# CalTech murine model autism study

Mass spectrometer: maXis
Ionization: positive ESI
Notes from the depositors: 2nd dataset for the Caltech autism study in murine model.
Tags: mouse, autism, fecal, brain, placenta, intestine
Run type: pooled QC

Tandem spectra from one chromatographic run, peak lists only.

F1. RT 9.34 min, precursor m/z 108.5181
above 33% of base peak at m/z 78.000	86.011	87.003.
8-33% at m/z 88.004	95.031	96.019.

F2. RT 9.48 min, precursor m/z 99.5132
above 33% of base peak at m/z 87.006.
8-33% at m/z 78.000	88.004	96.007	97.007	98.000.

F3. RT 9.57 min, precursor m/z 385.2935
above 33% of base peak at m/z 385.296.
8-33% at m/z 259.932	300.938	347.867.
below 8% at m/z 227.886	248.899	252.271	261.979	364.347	365.155.

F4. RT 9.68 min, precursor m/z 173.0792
above 33% of base peak at m/z 173.078.
8-33% at m/z 110.981	112.948	130.940	131.084	131.932	132.957	142.027	145.029	167.002.

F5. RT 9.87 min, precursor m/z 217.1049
above 33% of base peak at m/z 217.104.
8-33% at m/z 88.075	133.933	136.132	153.935	197.119.
below 8% at m/z 98.965	134.899	189.046	210.921.

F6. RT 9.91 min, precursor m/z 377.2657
above 33% of base peak at m/z 377.270.
8-33% at m/z 195.121.
below 8% at m/z 89.062	136.982	154.894	262.244	302.964	328.082	334.886	341.042.

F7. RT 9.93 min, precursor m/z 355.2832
above 33% of base peak at m/z 355.280.
8-33% at m/z 75.026	274.896	331.314.
below 8% at m/z 163.149	264.246	296.333	296.986	300.921	308.903.

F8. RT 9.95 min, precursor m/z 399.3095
above 33% of base peak at m/z 399.307.
8-33% at m/z 135.006	159.073	225.073	299.105	337.121	339.213	380.852	389.350	390.246.

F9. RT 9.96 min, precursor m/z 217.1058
above 33% of base peak at m/z 217.106.
8-33% at m/z 151.943	192.977.
below 8% at m/z 116.971	132.106	134.965	135.925	163.156	169.948	173.966.

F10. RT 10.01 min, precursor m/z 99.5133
above 33% of base peak at m/z 79.001	87.006	88.005	96.011	97.008.

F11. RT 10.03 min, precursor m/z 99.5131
above 33% of base peak at m/z 79.006	79.019	82.996	87.005	88.003	88.026	96.015	97.012	98.007.

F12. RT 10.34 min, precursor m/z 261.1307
above 33% of base peak at m/z 261.130.
8-33% at m/z 229.068.
below 8% at m/z 133.974	139.147	173.916	195.987	215.007	232.132	243.881	249.128.

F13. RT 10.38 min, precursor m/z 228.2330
above 33% of base peak at m/z 228.235.
8-33% at m/z 81.070	84.082	141.983	154.032	163.970	168.065	174.097	185.052	203.900.

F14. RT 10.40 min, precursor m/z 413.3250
above 33% of base peak at m/z 413.325.
8-33% at m/z 135.003	369.904	371.271	392.257.
below 8% at m/z 195.963	335.183	349.275	356.784	394.286.

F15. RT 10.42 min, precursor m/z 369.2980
above 33% of base peak at m/z 369.299.
8-33% at m/z 123.058	233.013	240.846	325.378.
below 8% at m/z 184.889	195.097	276.871	310.252	329.870.

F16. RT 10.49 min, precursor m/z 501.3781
above 33% of base peak at m/z 501.382.
8-33% at m/z 175.116	438.249	445.805	463.213	499.801.
below 8% at m/z 332.096	347.987	413.803	467.081.

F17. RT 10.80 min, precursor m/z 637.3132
above 33% of base peak at m/z 581.236	637.308.
8-33% at m/z 147.116	265.275	509.354	525.173	582.244	618.638	624.501	634.420.

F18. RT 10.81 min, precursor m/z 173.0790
above 33% of base peak at m/z 173.079.
8-33% at m/z 130.064	151.942.
below 8% at m/z 103.954	131.931	149.959	153.956	155.972	158.095	163.964.

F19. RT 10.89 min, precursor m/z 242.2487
above 33% of base peak at m/z 242.248.
8-33% at m/z 122.086	160.993	239.774.
below 8% at m/z 176.944	184.895	202.902	215.866	228.883	233.902.

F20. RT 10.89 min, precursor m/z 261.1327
above 33% of base peak at m/z 261.131.
8-33% at m/z 116.972	136.093	196.989	252.827.
below 8% at m/z 259.281.

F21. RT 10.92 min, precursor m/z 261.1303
above 33% of base peak at m/z 261.132.
8-33% at m/z 144.107.
below 8% at m/z 125.083	155.975	157.016	201.075	237.892.

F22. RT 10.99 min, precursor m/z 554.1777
above 33% of base peak at m/z 223.063	225.043	299.065	355.069	371.101	373.102.
8-33% at m/z 285.013	300.062	356.069	372.102.

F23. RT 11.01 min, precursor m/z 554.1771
above 33% of base peak at m/z 223.065	355.067	371.100.
8-33% at m/z 207.034	225.045	285.011	297.082	299.068	372.103	373.103.

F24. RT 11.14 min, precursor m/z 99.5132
above 33% of base peak at m/z 99.514.
8-33% at m/z 90.507	97.006.

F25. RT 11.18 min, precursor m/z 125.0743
above 33% of base peak at m/z 125.077.
8-33% at m/z 78.034	81.054	83.062	102.956	107.067.

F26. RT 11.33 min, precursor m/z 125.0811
above 33% of base peak at m/z 125.083.
8-33% at m/z 81.048	83.060.
below 8% at m/z 116.970.

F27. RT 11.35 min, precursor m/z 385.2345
above 33% of base peak at m/z 385.238.
8-33% at m/z 134.989	135.002	195.134	203.848	309.157	359.135	378.250.
below 8% at m/z 263.241	344.119.

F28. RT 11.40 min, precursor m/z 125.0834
above 33% of base peak at m/z 116.971	125.083.
8-33% at m/z 83.064	84.047	85.042	107.018	108.029	115.966.

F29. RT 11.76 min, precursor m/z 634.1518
above 33% of base peak at m/z 634.153.
8-33% at m/z 300.068	355.074	356.075	357.071	358.071	372.106	373.109	374.099	375.098.

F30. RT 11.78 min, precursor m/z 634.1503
above 33% of base peak at m/z 264.269	356.074	372.106	374.107	618.626	631.524	634.156.
8-33% at m/z 223.066	282.294	616.600.

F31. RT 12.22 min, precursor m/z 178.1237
above 33% of base peak at m/z 178.124.
8-33% at m/z 94.898	120.082	137.064	137.109	138.095.
below 8% at m/z 119.047	151.082	155.929	161.097.

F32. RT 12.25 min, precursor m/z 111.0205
above 33% of base peak at m/z 78.999	88.005	97.010.
8-33% at m/z 98.004	100.900	106.016	108.911	109.137.

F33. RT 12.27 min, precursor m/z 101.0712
above 33% of base peak at m/z 101.070.
8-33% at m/z 89.998.

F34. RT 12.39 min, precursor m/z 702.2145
above 33% of base peak at m/z 223.067	225.042	299.066	355.070	371.102	445.122.
8-33% at m/z 281.052	285.011	356.069	359.021.

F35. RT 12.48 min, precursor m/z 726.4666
above 33% of base peak at m/z 685.437	686.439.
8-33% at m/z 663.454	687.445.
below 8% at m/z 495.267	551.328	607.390	608.398	664.462	724.512.

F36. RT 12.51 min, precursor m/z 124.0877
above 33% of base peak at m/z 124.088.
below 8% at m/z 78.037	95.132	106.070	107.059	115.966.

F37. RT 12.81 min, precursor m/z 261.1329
above 33% of base peak at m/z 261.130.
8-33% at m/z 184.085	203.108	224.798	238.886	255.897.
below 8% at m/z 224.193	233.229.

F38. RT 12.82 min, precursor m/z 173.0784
above 33% of base peak at m/z 173.079.
8-33% at m/z 130.063	133.929	151.941	154.928.

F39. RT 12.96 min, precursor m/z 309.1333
above 33% of base peak at m/z 309.132.
8-33% at m/z 80.950	238.953	276.069	307.184.
below 8% at m/z 119.126	144.018	149.016	184.889	265.250.

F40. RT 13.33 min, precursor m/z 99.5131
above 33% of base peak at m/z 88.006	97.010.
8-33% at m/z 87.006	88.999	91.009	96.010	98.005.
below 8% at m/z 74.938	79.000	84.947.

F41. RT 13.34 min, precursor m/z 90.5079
above 33% of base peak at m/z 87.005	88.005.
8-33% at m/z 79.001.
below 8% at m/z 77.999	78.930	79.019	83.995	84.077.

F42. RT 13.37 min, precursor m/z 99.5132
above 33% of base peak at m/z 87.006	97.011.
8-33% at m/z 78.001	88.005	89.003	95.010	96.010	98.009.
below 8% at m/z 82.066	90.950.

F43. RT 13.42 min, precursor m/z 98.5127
above 33% of base peak at m/z 87.005.
8-33% at m/z 86.007	88.004	95.996	96.008	97.010.
below 8% at m/z 77.997	87.082	88.954.

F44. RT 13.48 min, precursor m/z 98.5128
above 33% of base peak at m/z 87.005	96.010.
8-33% at m/z 78.000	97.008.
below 8% at m/z 85.995	88.006	88.025	89.003	95.011	95.984.

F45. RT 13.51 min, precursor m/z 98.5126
above 33% of base peak at m/z 87.004	96.009.
8-33% at m/z 77.999	86.007	95.011	97.011.
below 8% at m/z 77.001	88.006	90.948	92.974.

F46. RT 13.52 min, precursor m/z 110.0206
above 33% of base peak at m/z 87.005	96.010	99.013.
8-33% at m/z 77.999	86.008.
below 8% at m/z 88.006	97.009	98.016	99.948	105.015.

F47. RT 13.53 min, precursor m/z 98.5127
above 33% of base peak at m/z 87.005	96.010.
8-33% at m/z 77.998	86.008.
below 8% at m/z 76.941	79.019	90.010	90.946	95.012	97.009.

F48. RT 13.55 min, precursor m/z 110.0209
above 33% of base peak at m/z 87.005	96.010.
8-33% at m/z 78.000	86.007	99.013.
below 8% at m/z 82.997	90.948	95.013	98.016	106.018.

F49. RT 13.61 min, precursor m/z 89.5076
above 33% of base peak at m/z 87.005.
8-33% at m/z 78.000	86.007.
below 8% at m/z 77.002	82.997.

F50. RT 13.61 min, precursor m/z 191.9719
above 33% of base peak at m/z 132.958	142.957	168.946	173.989	191.972.
8-33% at m/z 98.978	149.959	150.968	165.012	173.965.

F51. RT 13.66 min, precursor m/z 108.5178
above 33% of base peak at m/z 87.005	96.010.
8-33% at m/z 77.999	86.007	95.013	99.949.
below 8% at m/z 77.003	82.997	97.956	99.014.

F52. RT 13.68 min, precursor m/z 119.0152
above 33% of base peak at m/z 108.016.
8-33% at m/z 85.008	85.946	94.946	96.008	107.016	112.979	113.964	117.052	119.016.

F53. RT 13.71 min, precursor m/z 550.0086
above 33% of base peak at m/z 526.993.
8-33% at m/z 115.960	133.969	527.503	527.995	538.494	538.518.
below 8% at m/z 235.129	248.945	526.007.

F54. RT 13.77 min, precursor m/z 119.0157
above 33% of base peak at m/z 108.016.
8-33% at m/z 77.020	87.003	96.010	98.009	99.012	107.021	110.986	113.963	119.013.

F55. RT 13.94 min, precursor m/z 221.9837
above 33% of base peak at m/z 139.965	141.962	157.973	159.972	182.980.
8-33% at m/z 113.966	165.909	175.980	193.029	200.995.

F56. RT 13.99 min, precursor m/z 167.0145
above 33% of base peak at m/z 84.960	125.985	143.996.
8-33% at m/z 126.971	140.950	142.974	143.035	149.986	151.001	162.009.

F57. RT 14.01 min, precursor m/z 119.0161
above 33% of base peak at m/z 108.016.
8-33% at m/z 77.931	95.954	96.012	99.009	108.959	112.979	113.963	117.025	119.019.

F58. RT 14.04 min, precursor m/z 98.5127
above 33% of base peak at m/z 87.005	96.010.
8-33% at m/z 77.999.
below 8% at m/z 82.999	86.007	88.001	88.947	90.948	95.010	97.010.

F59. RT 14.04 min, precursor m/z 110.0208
above 33% of base peak at m/z 87.005	96.010	99.014.
8-33% at m/z 78.000	86.006	95.012.
below 8% at m/z 77.003	98.015	99.948	105.015.

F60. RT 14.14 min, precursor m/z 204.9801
above 33% of base peak at m/z 132.960	150.966	158.973	176.983.
8-33% at m/z 158.949	163.017	163.978	181.990	183.024	187.005.

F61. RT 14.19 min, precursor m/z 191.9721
above 33% of base peak at m/z 132.958	150.969	164.986	191.973.
8-33% at m/z 100.969	123.976	131.002	149.963	156.964	173.962.

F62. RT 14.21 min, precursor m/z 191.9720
above 33% of base peak at m/z 132.959	150.969	191.973.
8-33% at m/z 120.082	131.955	148.989	164.983	168.948	173.968	174.965.

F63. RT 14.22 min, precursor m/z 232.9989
above 33% of base peak at m/z 191.970	192.978.
8-33% at m/z 116.968	132.958	144.959	150.973	164.978	190.985	193.932	209.989.

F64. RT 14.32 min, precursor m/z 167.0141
above 33% of base peak at m/z 84.961	125.987	143.998.
8-33% at m/z 85.948	109.988	110.990	120.063	120.082	124.080	131.941.

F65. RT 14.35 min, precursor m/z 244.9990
above 33% of base peak at m/z 156.979	157.968	158.977	176.991	204.979	221.983.
8-33% at m/z 149.960	175.971	193.997	222.989.

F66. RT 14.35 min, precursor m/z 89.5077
above 33% of base peak at m/z 87.005.
8-33% at m/z 84.503	86.006	86.506.

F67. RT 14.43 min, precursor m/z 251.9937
above 33% of base peak at m/z 227.937.
8-33% at m/z 147.001	167.920	168.926	178.920	185.929	186.940	209.933	228.998	245.950.

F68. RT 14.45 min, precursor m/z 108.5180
above 33% of base peak at m/z 87.007	96.010.
8-33% at m/z 86.005	90.902.

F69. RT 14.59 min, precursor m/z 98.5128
above 33% of base peak at m/z 87.006	90.944	96.004.
8-33% at m/z 80.047.

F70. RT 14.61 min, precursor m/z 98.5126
above 33% of base peak at m/z 86.993.

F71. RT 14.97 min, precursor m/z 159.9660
above 33% of base peak at m/z 98.976	116.985.
8-33% at m/z 97.968	134.997	150.968.
below 8% at m/z 74.954	102.971	108.964	126.968	151.971.

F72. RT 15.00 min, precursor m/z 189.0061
above 33% of base peak at m/z 98.978.
8-33% at m/z 96.007	102.974	116.986	128.990	131.946	143.007	149.012	164.032	168.987.
